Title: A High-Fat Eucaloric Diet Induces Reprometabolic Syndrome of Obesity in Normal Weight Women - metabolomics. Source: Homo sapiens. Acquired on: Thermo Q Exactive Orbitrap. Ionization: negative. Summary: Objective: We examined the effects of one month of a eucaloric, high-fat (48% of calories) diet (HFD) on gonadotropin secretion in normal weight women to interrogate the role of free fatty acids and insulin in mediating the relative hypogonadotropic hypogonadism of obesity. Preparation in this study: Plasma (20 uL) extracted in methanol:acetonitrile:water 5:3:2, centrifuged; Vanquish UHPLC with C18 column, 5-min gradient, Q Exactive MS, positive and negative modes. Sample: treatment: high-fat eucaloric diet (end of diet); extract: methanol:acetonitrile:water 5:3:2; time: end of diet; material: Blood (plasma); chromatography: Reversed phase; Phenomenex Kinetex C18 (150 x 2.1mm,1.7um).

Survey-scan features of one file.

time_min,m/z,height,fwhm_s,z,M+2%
1.48,684.918,1.3e5,7,-,-
1.48,644.961,1.3e5,6,-,-
1.48,384.972,9.3e4,8,-,-
1.48,586.919,8.8e4,6,-,-
1.48,738.891,8.3e4,4,-,-
1.48,722.894,6.8e4,6,-,-
1.48,642.849,6.5e4,12,-,-
1.48,752.907,6.5e4,5,-,-
1.48,790.882,5.5e4,5,-,-
1.48,710.836,5.4e4,11,-,-
1.48,778.824,5.4e4,10,-,-
1.48,450.944,5.1e4,7,-,-
1.48,386.941,4.1e4,7,-,-
1.48,600.935,3.9e4,5,-,-
1.48,804.898,3.5e4,7,-,-
1.48,668.923,3.4e4,5,-,-
1.48,109.985,2.9e4,13,-,-
1.48,928.816,2.7e4,4,-,-
1.48,784.858,2.6e4,3,-,-
1.48,448.934,2.5e4,8,-,-
1.48,520.946,2.3e4,5,-,-
1.48,834.907,1.9e4,4,-,-
1.48,66.991,1.8e4,3,-,-
1.48,157.061,1.8e4,5,-,-
1.48,562.958,3.0e5,6,1,-
1.48,630.945,2.1e5,6,1,-
1.48,129.004,1.1e5,10,-,-
1.48,590.989,9.6e4,6,-,-
1.48,698.934,9.4e4,5,-,-
1.48,658.977,7.2e4,5,-,-
1.48,654.907,6.5e4,6,-,-
1.48,712.949,6.3e4,5,-,-
1.48,672.861,5.2e4,10,-,-
1.48,766.922,4.7e4,6,-,-
1.48,792.838,4.6e4,7,-,-
1.48,141.021,4.4e4,9,-,-
1.48,724.850,4.2e4,8,-,-
1.48,141.010,3.7e4,4,-,-
1.48,199.069,2.4e4,13,-,-
1.48,349.061,2.0e4,10,-,-
